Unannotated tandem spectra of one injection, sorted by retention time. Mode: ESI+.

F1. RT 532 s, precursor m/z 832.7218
DOMINANT (> 50 %) at m/z 283.2628	311.2944.
MAJOR (20–50 %) at m/z 284.2667	309.2810	312.2999	634.5822	635.5773.
MINOR (5–20 %) at m/z 96.0937	111.1196	125.0492	131.0897	134.1026	157.1221	170.0840	181.1592	185.0355	223.1031	241.1736	257.2226	261.2147	267.2812	296.2534	310.2856	322.2471	323.2542	329.1589	354.3410	413.2242	526.4376	650.5645	652.5880	671.4514	706.5270	829.5510	830.6085	832.7155.

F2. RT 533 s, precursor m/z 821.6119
DOMINANT (> 50 %) at m/z 821.6108.
MINOR (5–20 %) at m/z 309.2767	323.2525	568.3915	819.5932.
TRACE (≤ 5 %) at m/z 121.1043	136.0843	161.1375	171.0645	183.1397	184.0728	197.0802	199.1302	213.1520	231.1104	239.1565	243.1780	279.2679	283.2534	285.1243	293.2070	301.1201	311.2925	331.1880	344.2135	353.3063	359.1643	370.0818	401.2116	405.2680	569.4039	580.8194	671.3784	817.5790	818.5779	819.6357.

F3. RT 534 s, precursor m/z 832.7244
DOMINANT (> 50 %) at m/z 283.2657	311.2945.
MAJOR (20–50 %) at m/z 284.2665	309.2780	312.2967	634.5738.
MINOR (5–20 %) at m/z 123.1157	127.0393	128.0105	133.0808	138.0929	140.1035	145.0936	148.1161	155.0710	206.1527	222.9934	223.1516	227.1174	229.1519	233.2227	243.1716	243.2150	260.2428	261.2230	276.1972	279.2284	287.1628	320.2316	323.2572	581.3951	616.5592	651.5860	652.6005	733.5317	829.5934.

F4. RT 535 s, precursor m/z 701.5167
DOMINANT (> 50 %) at m/z 701.5158.
MAJOR (20–50 %) at m/z 699.4965.
TRACE (≤ 5 %) at m/z 107.0838	111.1205	176.0621	218.9663	257.2318	283.2597	311.2942	312.2952	353.3393	354.3475	379.3601	698.4941.

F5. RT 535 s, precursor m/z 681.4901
DOMINANT (> 50 %) at m/z 681.4927.
MAJOR (20–50 %) at m/z 353.3416.
MINOR (5–20 %) at m/z 95.0877	199.1400	283.2614	309.2797	311.2944	353.4239	367.2470	379.3582	601.4622	679.4850.
TRACE (≤ 5 %) at m/z 152.1112	177.0950	205.0978	212.0962	227.1174	243.1735	256.1941	261.1083	271.1731	283.2273	296.2449	309.2459	310.2762	311.2291	319.2311	331.1748	354.3425	362.2830	403.2100	493.4054	560.4592	587.4806	603.5062	612.6078.

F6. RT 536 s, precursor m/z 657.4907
DOMINANT (> 50 %) at m/z 655.4761	657.4892.
TRACE (≤ 5 %) at m/z 209.1134	283.2605	339.2911	357.2358	412.3619.

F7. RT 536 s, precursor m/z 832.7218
DOMINANT (> 50 %) at m/z 283.2631	311.2930.
MINOR (5–20 %) at m/z 109.1005	133.0850	284.2671	285.2767	309.2765	312.2960	829.5972	830.5977	832.7167.
TRACE (≤ 5 %) at m/z 324.2591	336.2266	339.3251	362.2393	605.3970.

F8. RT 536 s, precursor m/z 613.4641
DOMINANT (> 50 %) at m/z 613.4642.
MINOR (5–20 %) at m/z 611.4521.
TRACE (≤ 5 %) at m/z 119.0863	142.0634	154.0803	159.0959	164.9229	175.1319	185.1318	199.1418	230.0633	239.0955	243.9685	263.2373	272.1075	277.0977	282.2718	283.2593	287.1461	309.2769	311.3076	318.9791	323.2188	329.1430	339.3290	346.2240	353.1642	355.3472	368.3659	398.3157	423.2022	455.2181	527.2831	529.3163	529.4890	610.4680.

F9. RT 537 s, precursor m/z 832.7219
DOMINANT (> 50 %) at m/z 283.2620	311.2975.
MAJOR (20–50 %) at m/z 312.3007	832.7245.
MINOR (5–20 %) at m/z 233.1720	264.8578	284.2678	309.2822	337.3110	829.5948.
TRACE (≤ 5 %) at m/z 177.1200	285.2783	634.5800	662.5097.

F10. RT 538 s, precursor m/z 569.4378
DOMINANT (> 50 %) at m/z 569.4386.
TRACE (≤ 5 %) at m/z 121.1047	143.1021	147.0566	176.0932	190.8962	199.1365	223.0473	239.1547	279.2271	281.9606	282.2712	282.3033	283.2552	283.2880	287.1461	289.0833	291.2419	309.2759	310.3058	311.2930	313.3287	358.1015	369.1519	386.1896	407.3351	430.3715	445.2586	451.3569	453.3481	491.1884	537.1165	566.4493	567.3985	567.4330.

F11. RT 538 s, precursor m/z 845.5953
DOMINANT (> 50 %) at m/z 845.5931.
MINOR (5–20 %) at m/z 171.1372	283.2641	284.2665	311.2932.
TRACE (≤ 5 %) at m/z 144.9355	161.1178	175.0899	194.1356	198.1251	200.0974	215.1559	221.1373	233.1816	241.1921	248.8623	257.1358	279.2190	281.2502	293.2361	307.2506	309.2841	310.2702	323.2569	393.2852	419.2407	447.2360	553.3555	562.3419	679.4166	681.4178	832.6157	841.5875	842.5916	843.5590	843.6742.

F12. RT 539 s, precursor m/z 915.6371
DOMINANT (> 50 %) at m/z 915.6370.
MAJOR (20–50 %) at m/z 309.2779.
MINOR (5–20 %) at m/z 171.1372	310.2821	311.2856	323.2606.
TRACE (≤ 5 %) at m/z 149.1270	172.1339	180.1444	203.1779	225.1457	229.1508	236.0699	255.2198	257.1084	278.2060	283.1851	283.2635	303.2243	313.2763	324.2670	325.2596	353.3367	371.0247	398.3162	405.2188	424.1559	518.2866	527.2747	534.6250	617.3427	855.6305	898.6221	901.8695	911.6626	913.6711.

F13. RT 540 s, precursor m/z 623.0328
DOMINANT (> 50 %) at m/z 540.0047	623.0306.
MAJOR (20–50 %) at m/z 393.9691	455.9886	475.9907	477.9873	558.0154.
MINOR (5–20 %) at m/z 289.9444	331.9543	351.9634	395.9669	413.9767	415.9703	457.9828	541.0079.
TRACE (≤ 5 %) at m/z 125.9896	287.9473	311.9454	333.9490	373.9612.

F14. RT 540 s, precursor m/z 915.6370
DOMINANT (> 50 %) at m/z 915.6387.
MAJOR (20–50 %) at m/z 309.2823	311.2941.
MINOR (5–20 %) at m/z 136.0742	147.1136	151.1060	171.1409	172.0969	172.1379	175.0688	185.1477	198.1259	201.1096	207.1388	224.0665	226.1133	261.2303	268.2160	289.1642	295.2502	310.1499	310.2762	323.2546	324.2603	332.1844	343.1901	394.3026	509.2729	572.3607	638.3477	655.4440	705.5111	745.5421	911.6714	912.6653	913.6558.

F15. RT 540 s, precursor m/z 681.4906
DOMINANT (> 50 %) at m/z 681.4905.
MAJOR (20–50 %) at m/z 311.2947.
MINOR (5–20 %) at m/z 107.0881	201.1056	219.1318	247.1325	259.1651	283.2645	309.2746	310.2827	379.3522	423.2993	585.4913	601.4639	677.4996	678.5294	679.4185	679.4985	679.5539.
TRACE (≤ 5 %) at m/z 121.1002	133.1044	159.1181	177.0833	192.0512	203.9099	217.1660	231.1759	270.9977	283.1060	324.2561	353.1840	443.0589	490.3887	515.1859	519.3929	549.4606.

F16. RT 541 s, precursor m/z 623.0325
DOMINANT (> 50 %) at m/z 540.0073	623.0325.
MAJOR (20–50 %) at m/z 393.9690	477.9881	558.0166.
MINOR (5–20 %) at m/z 269.9358	289.9452	291.9370	331.9536	351.9594	353.9539	413.9757	415.9717	455.9864	457.9805	475.9904	541.0092.
TRACE (≤ 5 %) at m/z 274.9308	290.9286	311.9462	333.9448	395.9679	476.9945	559.0162.

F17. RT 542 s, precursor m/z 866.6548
DOMINANT (> 50 %) at m/z 171.1381	309.2775.
MAJOR (20–50 %) at m/z 310.2805.
MINOR (5–20 %) at m/z 172.1413	323.2569	863.6190	864.6332	866.6429.

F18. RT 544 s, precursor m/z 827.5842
DOMINANT (> 50 %) at m/z 827.5847.
MINOR (5–20 %) at m/z 309.2805	311.2954	367.3575	825.6147.
TRACE (≤ 5 %) at m/z 107.0843	128.1121	133.0890	134.0892	150.0439	171.1378	172.1404	190.8996	213.0829	261.2202	262.2611	283.2691	307.2575	310.2799	312.2921	323.2551	323.3195	337.3087	341.2110	368.3608	489.3962	823.5864	824.5889.

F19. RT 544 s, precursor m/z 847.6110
DOMINANT (> 50 %) at m/z 847.6113.
TRACE (≤ 5 %) at m/z 283.2632	309.2786	311.2934	367.3581	368.3617	369.3676.

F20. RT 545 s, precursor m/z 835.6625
DOMINANT (> 50 %) at m/z 835.6624.
MINOR (5–20 %) at m/z 283.2622	309.2764	311.2944.
TRACE (≤ 5 %) at m/z 131.0696	135.1162	137.1338	185.1172	199.0893	201.1586	227.1576	232.1511	260.2358	276.2317	284.2740	310.2787	312.2991	323.2585	331.1416	333.2852	397.3959	426.3254	427.2329	429.3356	430.3313	447.3015	485.3904	505.3478	563.3829	583.3941	678.3869	679.4875	735.5247	832.7145	833.5746	833.7303.

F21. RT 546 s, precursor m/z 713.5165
DOMINANT (> 50 %) at m/z 713.5183.
MINOR (5–20 %) at m/z 283.2628	367.3547	368.3593	710.5242	711.5380.
TRACE (≤ 5 %) at m/z 107.0285	131.1044	142.9361	171.1393	182.9290	200.1276	208.1625	209.1554	227.1527	235.2445	254.1582	259.1088	261.1654	275.2682	284.2700	285.2657	309.2322	309.2761	323.2582	363.2443	369.3553	386.2959	403.2756	407.3911	432.8830	447.2948	521.3612	569.4042	709.5872	710.5969.

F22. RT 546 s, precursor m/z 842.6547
DOMINANT (> 50 %) at m/z 367.3561.
MAJOR (20–50 %) at m/z 368.3568.
MINOR (5–20 %) at m/z 133.0870	177.1092	311.2911	839.6132	840.6089.
TRACE (≤ 5 %) at m/z 241.0976	309.2808	323.2625.

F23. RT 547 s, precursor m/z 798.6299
DOMINANT (> 50 %) at m/z 367.3562.
MAJOR (20–50 %) at m/z 368.3607.
MINOR (5–20 %) at m/z 133.0857	283.2569	309.2824	311.2901	369.3636	795.5922	796.5928.

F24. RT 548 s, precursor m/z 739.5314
DOMINANT (> 50 %) at m/z 367.3569	739.5317.
MINOR (5–20 %) at m/z 262.2532	368.3591	393.3732.
TRACE (≤ 5 %) at m/z 133.0882	309.2766	369.3653	394.3762.

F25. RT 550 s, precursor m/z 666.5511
DOMINANT (> 50 %) at m/z 367.3568.
MAJOR (20–50 %) at m/z 368.3605.

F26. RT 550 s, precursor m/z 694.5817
DOMINANT (> 50 %) at m/z 367.3569	393.3712.
MAJOR (20–50 %) at m/z 171.1386	309.2816	310.2826	368.3598	394.3786.
MINOR (5–20 %) at m/z 133.0911	172.1380	311.2935	691.4984	692.5543	694.5729.
TRACE (≤ 5 %) at m/z 121.0994	177.1096	413.2581.

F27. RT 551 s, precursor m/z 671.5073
DOMINANT (> 50 %) at m/z 671.5089.
MAJOR (20–50 %) at m/z 669.4951.
TRACE (≤ 5 %) at m/z 171.1423	191.1077	227.1282	309.2780	368.3670.

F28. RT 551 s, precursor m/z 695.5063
DOMINANT (> 50 %) at m/z 695.5063.
MINOR (5–20 %) at m/z 309.2767	367.3511	393.3720	394.3893.
TRACE (≤ 5 %) at m/z 99.0801	120.0822	131.1036	133.0963	142.9402	142.9673	149.1378	229.1566	241.1017	244.1638	247.2514	255.2159	305.2489	311.2940	313.9322	315.1459	323.2607	323.2994	350.1288	351.8436	368.3605	369.3687	383.3357	395.3882	429.3174	547.3402	613.4151	638.4846	692.5474	693.4868	693.5368.

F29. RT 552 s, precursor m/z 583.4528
DOMINANT (> 50 %) at m/z 583.4551.
MAJOR (20–50 %) at m/z 581.4365.
TRACE (≤ 5 %) at m/z 243.1242.

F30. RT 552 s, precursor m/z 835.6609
DOMINANT (> 50 %) at m/z 835.6645.
MINOR (5–20 %) at m/z 309.2778.
TRACE (≤ 5 %) at m/z 185.1550	199.1336	283.2677	284.2696	310.2847	311.2950	312.3012	339.3215	340.3406	833.6006.

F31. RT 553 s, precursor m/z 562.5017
DOMINANT (> 50 %) at m/z 310.3058	367.3573.
MAJOR (20–50 %) at m/z 95.0183	109.1029	125.0954	173.9967	282.2799	283.2639	283.2863	311.3151	368.3574	559.4022.
MINOR (5–20 %) at m/z 95.0508	124.9372	137.0521	137.0681	143.0882	172.9918	185.1210	190.9089	223.2108	257.2295	263.2471	271.0892	279.2456	285.2698	321.2485	330.8410	341.1334	369.3650	382.0674	393.3679	411.3142	502.4248	528.4155	560.4776.

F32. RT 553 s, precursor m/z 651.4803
DOMINANT (> 50 %) at m/z 651.4780.
TRACE (≤ 5 %) at m/z 186.1790	195.0700	207.1431	218.9214	260.1228	277.2108	283.2635	284.2643	309.2788	367.3582	369.2191	381.3780	393.1534	394.3765	649.3899	649.4908.

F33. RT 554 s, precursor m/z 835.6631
DOMINANT (> 50 %) at m/z 835.6624.
MINOR (5–20 %) at m/z 185.1542	309.2780.
TRACE (≤ 5 %) at m/z 199.1287	216.0981	255.2320	283.2669	289.1931	310.2837	311.2938	312.2945	339.3260	787.6003	833.5815.

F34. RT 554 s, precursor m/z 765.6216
DOMINANT (> 50 %) at m/z 765.6215.
MINOR (5–20 %) at m/z 283.2625.
TRACE (≤ 5 %) at m/z 185.1534	186.1573	284.2661	309.2771	311.2884	419.3910	763.5326.

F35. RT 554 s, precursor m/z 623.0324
DOMINANT (> 50 %) at m/z 540.0061	623.0312.
MAJOR (20–50 %) at m/z 393.9722	475.9919	477.9898	558.0159.
MINOR (5–20 %) at m/z 247.9324	269.9371	289.9447	331.9529	351.9597	353.9545	391.9721	395.9703	413.9774	415.9729	455.9866	457.9840	478.9824	541.0128.
TRACE (≤ 5 %) at m/z 287.9521	329.9597	373.9669	416.9575.

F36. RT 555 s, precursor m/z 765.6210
DOMINANT (> 50 %) at m/z 765.6212.
TRACE (≤ 5 %) at m/z 283.2606	284.2664	311.2979	763.5812.

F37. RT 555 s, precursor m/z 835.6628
DOMINANT (> 50 %) at m/z 835.6628.
TRACE (≤ 5 %) at m/z 133.0853	171.1403	185.1528	186.1574	255.2259	283.2618	293.2134	309.2780	310.2828	311.2956	312.3004	321.2725	419.3880	635.5824	652.5776	787.6047	788.6058	831.5854	833.6063.

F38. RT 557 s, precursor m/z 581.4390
DOMINANT (> 50 %) at m/z 581.4407.
MINOR (5–20 %) at m/z 95.0858	109.0991	120.9854	135.1181	190.9047	224.1681	282.2811	285.2434	300.3164	324.2830	455.3293.
TRACE (≤ 5 %) at m/z 101.0718	106.0692	117.0928	145.1016	149.1356	209.0410	224.0592	234.2294	263.2435	265.2524	276.1317	280.2545	283.2734	309.2822	309.3192	314.2720	324.3110	341.2172	408.1292	409.3473	438.1784	467.2781	565.5245	578.8973.

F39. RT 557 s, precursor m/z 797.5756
DOMINANT (> 50 %) at m/z 797.5737.
MINOR (5–20 %) at m/z 185.1505	309.2745	310.2888	794.5977	794.6575	795.6050.
TRACE (≤ 5 %) at m/z 95.0845	132.0982	151.0478	157.1214	162.0502	163.1523	167.1025	186.1591	190.9051	192.0289	197.0285	209.1157	211.1757	212.1037	247.2339	262.2567	283.2658	285.1593	312.3143	349.1559	387.1280	474.2782	613.4980	626.4818	629.4884	683.5072	793.6212	793.6603	794.5615.

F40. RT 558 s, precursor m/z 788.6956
DOMINANT (> 50 %) at m/z 283.2616	311.2928.
MAJOR (20–50 %) at m/z 262.2519	309.2787	608.5605	609.5537	788.6954.
MINOR (5–20 %) at m/z 135.1192	162.1363	164.9190	185.1553	211.0826	225.1196	239.2348	263.2507	279.0623	280.2636	284.2721	298.2705	310.2842	312.2881	317.2884	339.3211	341.2097	364.2579	395.3732	426.3686	544.5502	583.2720	590.5571	626.5672	627.5893	675.3690	689.5176	784.6292	785.5709.

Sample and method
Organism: Actinomycetes
Study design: Actinomycete strains were extracted with different solvents and profiled by LC-MS/MS to mine peptides and other novel compounds. The design compares extracts of several strains and extraction fractions.
Project: T ISH SEVEN STRAIN MODELLING
MassIVE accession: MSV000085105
